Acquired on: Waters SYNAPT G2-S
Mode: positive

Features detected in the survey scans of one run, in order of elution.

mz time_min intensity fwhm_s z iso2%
138.055 9.63 7.3e2 73 - -
705.125 9.63 7.2e2 37 1 -
333.151 9.63 6.5e2 45 - -
231.123 9.63 5.8e2 88 - -
300.788 9.63 5.0e2 61 - -
195.124 9.63 4.8e2 40 - -
621.271 9.63 4.3e2 44 - -
345.239 9.63 4.0e2 32 - -
685.199 9.63 3.2e2 25 - -
362.761 9.63 3.1e2 37 - -
352.801 9.63 3.0e2 32 - -
337.235 9.71 3.0e3 17 - -
200.863 9.71 1.7e3 61 - -
199.180 9.71 1.3e3 65 - -
415.279 9.71 1.2e3 12 - -
216.837 9.71 1.1e3 73 - -
236.167 9.71 8.7e2 97 - -
425.288 9.71 6.9e2 25 - -
137.071 9.71 6.2e2 101 - -
252.876 9.71 6.1e2 65 - -
141.066 9.71 5.9e2 37 - -
114.091 9.71 5.3e2 56 - -
413.320 9.71 4.9e2 20 - -
258.821 9.71 4.8e2 48 - -
353.208 9.71 4.6e2 23 - -
471.325 9.71 4.5e2 28 - -
705.132 9.71 4.1e2 65 - -
333.278 9.71 4.0e2 28 - -
381.261 9.71 4.0e2 33 - -
401.143 9.71 3.9e2 68 - -
350.253 9.71 3.8e2 84 - -
185.889 9.71 3.6e2 48 - -
320.862 9.71 3.0e2 40 - -
566.885 9.71 2.9e2 33 - -
588.805 9.71 2.2e2 41 - -
504.750 9.71 2.2e2 53 - -
171.149 9.77 1.9e3 269 - -
171.099 9.77 1.6e3 244 - -
132.077 9.77 1.2e3 48 - -
332.331 9.77 7.2e2 104 - -
337.104 9.77 6.3e2 137 - -
381.107 9.77 5.4e2 48 - -
284.822 9.77 4.9e2 60 - -
325.233 9.77 4.2e2 33 - -
316.762 9.77 3.2e2 40 - -
579.258 9.77 2.8e2 64 - -
243.120 9.85 1.0e3 156 - -
326.377 9.85 9.1e2 76 - -
353.266 9.85 7.0e2 13 - -
232.811 9.85 6.7e2 53 - -
449.197 9.85 6.4e2 84 - -
194.118 9.85 6.2e2 96 - -
216.923 9.85 6.1e2 99 - -
250.177 9.85 4.7e2 48 - -
143.959 9.85 4.6e2 93 - -
287.146 9.85 3.3e2 28 - -
217.146 9.85 3.0e2 53 - -
347.291 9.85 2.6e2 28 - -
317.120 9.91 2.9e3 244 - -
257.136 9.91 1.1e3 239 - -
207.110 9.91 7.5e2 121 - -
331.209 9.91 5.8e2 132 - -
153.102 9.91 5.6e2 36 - -
215.089 9.91 5.6e2 48 - -
336.837 9.91 5.2e2 57 - -
420.883 9.91 4.0e2 64 - -
231.120 9.91 3.6e2 51 - -
100.076 9.91 3.6e2 36 - -
264.844 9.91 3.4e2 21 - -
471.363 9.91 3.3e2 33 - -
207.124 9.91 2.5e2 72 - -
273.094 9.99 2.0e3 248 1 -
301.075 9.99 1.5e3 176 - -
268.850 9.99 7.0e2 71 - -
136.021 9.99 6.3e2 71 - -
151.097 9.99 6.2e2 71 - -
216.128 9.99 5.2e2 45 - -
368.776 9.99 5.0e2 53 - -
234.893 9.99 3.7e2 43 - -
609.261 9.99 3.4e2 20 - -
352.900 9.99 3.0e2 16 - -
373.217 9.99 2.8e2 23 - -
637.386 9.99 2.7e2 33 - -
175.086 9.99 2.1e2 40 - -
357.115 9.99 2.0e2 28 - -
273.167 10.05 1.8e3 239 - -
151.087 10.05 5.2e2 68 - -
175.132 10.05 5.0e2 89 - -
494.809 10.05 4.8e2 56 - -
216.125 10.05 4.8e2 36 - -
193.133 10.05 4.2e2 68 - -
188.118 10.05 4.1e2 36 - -
206.876 10.05 4.1e2 28 - -
201.863 10.05 3.2e2 48 - -
404.825 10.05 2.9e2 56 - -
222.849 10.05 2.2e2 53 - -
201.073 10.10 1.0e3 112 - -
289.124 10.10 7.7e2 71 - -
247.167 10.10 5.8e2 96 - -
347.131 10.10 5.5e2 56 - -
465.173 10.10 5.1e2 89 - -
147.092 10.10 4.1e2 88 - -
377.211 10.10 3.9e2 84 - -
190.097 10.10 3.9e2 120 - -
533.214 10.10 3.2e2 28 - -
787.581 10.10 2.8e2 33 - -
146.098 10.10 2.0e2 28 - -
665.296 10.10 1.8e2 16 - -
215.125 10.18 2.3e3 256 - -
245.099 10.18 1.1e3 104 - -
284.296 10.18 1.0e3 16 - -
318.125 10.18 5.6e2 76 - -
133.076 10.18 4.9e2 56 - -
381.110 10.18 4.8e2 95 - -
398.236 10.18 4.3e2 44 - -
227.126 10.18 4.2e2 140 - -
637.244 10.18 3.9e2 97 - -
734.807 10.18 3.8e2 36 - -
174.082 10.18 3.6e2 88 - -
766.752 10.18 3.3e2 95 - -
504.846 10.18 2.8e2 40 - -
229.155 10.18 2.4e2 28 - -
360.360 10.18 2.2e2 59 - -
191.104 10.18 1.8e2 28 - -
261.131 10.24 8.7e2 116 - -
383.313 10.24 8.4e2 21 - -
368.870 10.24 6.5e2 92 - -
229.068 10.24 6.3e2 104 - -
593.217 10.24 3.9e2 79 - -
750.784 10.24 2.9e2 43 - -
243.084 10.24 2.0e2 33 - -
226.159 10.32 6.5e2 156 - -
352.896 10.32 3.7e2 87 - -
182.190 10.32 3.4e2 48 - -
718.830 10.32 3.2e2 44 - -
370.866 10.32 2.9e2 35 - -
656.789 10.32 2.8e2 36 - -
305.156 10.32 2.8e2 76 - -
333.335 10.32 2.2e2 21 - -
271.187 10.38 7.3e2 129 - -
165.139 10.38 4.3e2 68 - -
498.900 10.38 3.4e2 115 - -
138.092 10.38 2.8e2 64 - -
189.052 10.38 2.2e2 48 - -
181.134 10.38 1.7e2 36 - -
109.076 10.46 8.0e2 137 - -
339.286 10.46 7.4e2 28 - -
230.248 10.46 5.7e2 236 - -
259.115 10.46 5.1e2 40 - -
546.818 10.46 4.8e2 48 - -
193.131 10.46 4.6e2 56 - -
194.130 10.46 3.8e2 80 - -
274.169 10.46 3.7e2 96 - -
122.071 10.46 2.2e2 28 - -
565.226 10.46 1.7e2 31 - -
524.359 10.51 2.0e3 24 - -
436.858 10.51 5.0e2 59 - -
303.105 10.51 4.9e2 120 - -
480.833 10.51 3.7e2 24 - -
154.099 10.51 3.1e2 31 - -
532.847 10.51 3.1e2 24 - -
336.839 10.51 2.9e2 31 - -
202.133 10.51 2.8e2 31 - -
178.098 10.51 2.7e2 72 - -
181.096 10.51 2.5e2 52 - -
382.315 10.57 6.4e2 80 - -
135.092 10.57 4.5e2 220 - -
114.893 10.57 4.2e2 120 - -
630.782 10.57 4.1e2 31 - -
241.175 10.57 3.7e2 56 - -
157.084 10.57 3.1e2 69 - -
352.808 10.57 2.6e2 36 - -
639.260 10.57 2.0e2 23 - -
393.297 10.65 1.6e3 20 - -
315.177 10.65 7.3e2 84 - -
245.136 10.65 3.7e2 108 - -
165.048 10.65 3.2e2 84 - -
207.097 10.65 3.0e2 52 - -
640.818 10.65 2.9e2 56 - -
401.139 10.65 2.7e2 28 - -
494.815 10.65 2.3e2 41 - -
216.128 10.71 4.3e2 100 - -
168.113 10.71 3.5e2 115 - -
301.137 10.71 3.2e2 39 - -
577.247 10.71 2.5e2 36 - -
259.078 10.71 1.6e2 36 - -
361.146 10.78 1.7e3 244 - -
368.872 10.78 4.9e2 88 - -
468.805 10.78 3.8e2 31 - -
356.191 10.78 1.9e2 31 - -
638.214 10.84 2.4e3 12 - -
137.107 10.84 1.1e3 168 - -
167.080 10.84 4.2e2 52 - -
302.078 10.84 3.9e2 120 - -
244.924 10.84 3.6e2 71 - -
153.114 10.84 3.5e2 148 - -
355.284 10.84 3.4e2 112 - -
461.140 10.84 3.3e2 140 - -
164.143 10.84 2.9e2 28 - -
257.099 10.84 2.8e2 48 - -
831.682 10.84 1.8e2 20 - -
125.107 10.92 1.9e3 236 - -
465.171 10.92 5.5e2 180 - -
566.886 10.92 4.1e2 61 - -
124.076 10.92 3.7e2 60 - -
201.111 10.92 3.6e2 136 - -
562.800 10.92 3.2e2 44 - -
588.800 10.92 3.1e2 41 - -
221.163 10.92 2.9e2 44 - -
520.814 10.92 2.8e2 23 - -
386.841 10.92 2.8e2 56 - -
352.102 10.92 2.7e2 100 - -
178.159 10.92 2.3e2 24 - -
155.154 10.92 2.2e2 28 - -
208.145 10.92 2.1e2 76 - -
261.072 10.92 2.1e2 31 - -
457.270 10.98 2.5e3 20 1 -
441.296 10.98 2.0e3 20 - -
383.124 10.98 4.5e2 28 - -
280.096 10.98 4.5e2 152 - -
318.121 10.98 4.3e2 84 - -
159.093 10.98 3.1e2 28 - -
126.089 10.98 3.1e2 64 - -
705.135 10.98 2.9e2 39 - -
150.129 10.98 2.3e2 36 - -
152.118 11.04 6.8e2 232 - -
582.859 11.04 5.7e2 72 - -
367.150 11.04 5.1e2 23 - -
452.831 11.04 4.8e2 105 - -
166.134 11.04 3.4e2 132 - -
204.124 11.04 3.1e2 28 - -
179.128 11.04 2.5e2 48 - -
406.178 11.04 1.8e2 28 - -
136.112 11.11 6.2e2 92 - -
266.841 11.11 2.8e2 39 - -
206.876 11.11 2.2e2 28 - -
299.180 11.11 2.0e2 36 - -
329.209 11.11 1.6e2 20 - -
630.788 11.17 4.6e2 21 - -
163.123 11.17 4.5e2 131 - -
259.152 11.17 4.1e2 87 - -
656.788 11.17 3.1e2 39 - -
192.138 11.17 1.8e2 23 - -
611.421 11.25 8.8e2 13 - -
598.833 11.25 6.0e2 71 - -
149.107 11.25 5.1e2 224 - -
290.077 11.25 4.7e2 52 - -
130.065 11.25 4.4e2 231 - -
175.123 11.25 2.5e2 128 - -
139.914 11.25 2.0e2 39 - -
217.145 11.25 1.9e2 35 - -
174.128 11.31 1.1e3 245 - -
672.766 11.31 2.9e2 127 - -
653.283 11.31 2.4e2 31 - -
817.669 11.31 1.9e2 16 - -
677.440 11.39 1.0e3 20 - -
233.078 11.39 7.3e2 143 - -
285.131 11.39 4.4e2 140 - -
232.169 11.39 4.0e2 56 - -
380.901 11.39 3.6e2 48 - -
132.080 11.39 3.4e2 33 - -
175.098 11.39 3.1e2 20 - -
301.142 11.39 2.7e2 59 - -
639.261 11.39 2.6e2 28 - -
786.823 11.39 2.6e2 36 - -
104.071 11.39 2.3e2 36 - -
430.390 11.39 2.1e2 48 - -
177.138 11.39 2.1e2 48 - -
164.129 11.39 2.0e2 72 - -
182.129 11.39 1.9e2 59 - -
122.097 11.44 1.1e3 231 - -
301.162 11.44 7.3e2 156 - -
376.220 11.44 3.8e2 31 - -
126.077 11.44 3.1e2 64 - -
550.627 11.44 3.0e2 79 - -
153.139 11.44 2.3e2 36 - -
122.072 11.44 2.3e2 56 - -
370.868 11.44 2.2e2 72 - -
111.092 11.50 9.6e2 227 - -
357.146 11.50 7.1e2 39 - -
818.766 11.50 5.9e2 95 - -
834.741 11.50 5.1e2 84 - -
691.489 11.50 3.7e2 35 - -
258.278 11.50 3.2e2 108 - -
444.242 11.50 2.7e2 49 - -
156.081 11.50 2.5e2 44 - -
426.818 11.50 2.5e2 51 - -
504.842 11.50 2.2e2 56 - -
199.095 11.50 2.2e2 43 - -
179.124 11.50 1.9e2 36 - -
121.076 11.50 1.8e2 39 - -
205.133 11.50 1.6e2 56 - -
373.121 11.58 6.8e2 31 - -
285.203 11.58 5.1e2 31 - -
389.094 11.58 4.7e2 56 - -
107.060 11.58 4.3e2 80 - -
718.837 11.58 4.2e2 75 - -
126.111 11.58 3.0e2 72 - -
371.125 11.58 2.6e2 21 - -
188.128 11.58 2.0e2 24 - -
588.809 11.58 1.9e2 56 - -
360.364 11.58 1.7e2 44 - -
376.216 11.64 5.8e2 188 - -
244.925 11.64 4.7e2 87 - -
143.959 11.64 2.2e2 36 - -
151.123 11.71 6.1e2 28 - -
260.895 11.71 5.5e2 51 - -
166.109 11.71 4.5e2 148 - -
190.134 11.71 3.5e2 165 - -
469.328 11.71 3.2e2 20 - -
126.104 11.71 2.5e2 44 - -
176.118 11.77 6.9e2 128 - -
264.845 11.77 5.5e2 97 - -
136.087 11.77 4.6e2 143 - -
187.095 11.77 4.4e2 104 - -
150.090 11.77 3.7e2 64 - -
103.075 11.77 3.1e2 188 - -
174.091 11.77 2.6e2 31 - -
536.163 11.77 2.0e2 44 - -
478.833 11.85 9.8e2 95 - -
283.224 11.85 5.4e2 44 - -
251.046 11.85 3.1e2 39 - -
155.118 11.85 2.6e2 31 - -
350.253 11.85 2.4e2 28 - -
162.112 11.85 2.3e2 56 - -
275.889 11.85 1.9e2 36 - -
430.237 11.85 1.5e2 31 - -
779.149 11.91 9.0e2 24 - -
373.119 11.91 4.3e2 48 - -
352.104 11.91 3.1e2 48 - -
582.850 11.91 2.7e2 31 - -
167.091 11.91 2.5e2 43 - -
688.742 11.91 2.4e2 35 - -
164.143 11.91 1.9e2 28 - -
377.120 11.96 1.0e3 184 - -
780.149 11.96 7.3e2 23 - -
165.114 11.96 6.8e2 36 - -
167.118 11.96 5.0e2 99 - -
454.828 11.96 2.6e2 39 - -
100.076 11.96 2.2e2 36 - -
576.640 12.04 4.3e2 20 - -
377.213 12.04 3.7e2 43 - -
464.860 12.04 3.6e2 115 - -
311.257 12.04 3.5e2 33 - -
400.819 12.04 3.2e2 75 - -
666.815 12.04 2.9e2 23 - -
536.791 12.04 2.8e2 41 - -
329.192 12.04 2.7e2 23 - -
285.129 12.10 3.1e2 44 - -
412.846 12.10 3.0e2 16 - -
157.085 12.10 2.7e2 56 - -
204.125 12.10 2.6e2 33 - -
414.216 12.10 2.6e2 51 - -
656.794 12.10 2.4e2 56 - -
179.064 12.18 1.3e3 237 - -
421.145 12.18 8.6e2 107 - -
620.669 12.18 8.3e2 41 3 -
649.322 12.18 6.8e2 25 - -
663.997 12.18 5.9e2 28 - -
689.324 12.18 5.2e2 21 - -
494.807 12.18 4.2e2 64 - -
734.799 12.18 3.7e2 40 - -
684.667 12.18 2.7e2 33 - -
231.123 12.18 2.7e2 56 - -
639.972 12.24 1.3e3 23 3 -
585.994 12.24 1.2e3 36 3 -
635.343 12.24 7.7e2 31 3 -
630.621 12.24 7.1e2 28 - -
669.323 12.24 6.9e2 33 3 -
654.648 12.24 6.8e2 28 - -
580.670 12.24 5.8e2 20 3 -
600.309 12.24 5.1e2 31 - -
644.695 12.24 4.4e2 25 - -
623.039 12.24 3.8e2 20 - -
650.354 12.24 3.4e2 16 - -
740.752 12.24 3.4e2 120 - -
189.051 12.24 2.8e2 21 - -
625.296 12.31 1.4e3 25 3 -
610.625 12.31 1.2e3 33 3 -
591.317 12.31 1.1e3 36 3 -
620.308 12.31 1.0e3 20 3 -
600.672 12.31 1.0e3 23 3 -
634.647 12.31 9.2e2 33 - -
561.965 12.31 8.1e2 23 3 -
594.025 12.31 7.8e2 28 - -
569.667 12.31 7.6e2 16 3 -
584.337 12.31 7.3e2 16 3 -
595.344 12.31 7.1e2 28 - -
605.635 12.31 6.5e2 48 3 -
615.343 12.31 6.2e2 33 3 -
645.295 12.31 6.1e2 33 3 -
591.624 12.31 5.8e2 20 - -
630.015 12.31 4.8e2 28 3 -
606.000 12.31 4.2e2 20 - -
571.317 12.37 1.5e3 28 3 -
590.621 12.37 1.5e3 20 3 -
556.642 12.37 1.3e3 23 3 -
605.299 12.37 1.2e3 25 1 -
816.388 12.37 1.2e3 33 2 -
615.948 12.37 1.2e3 36 3 -
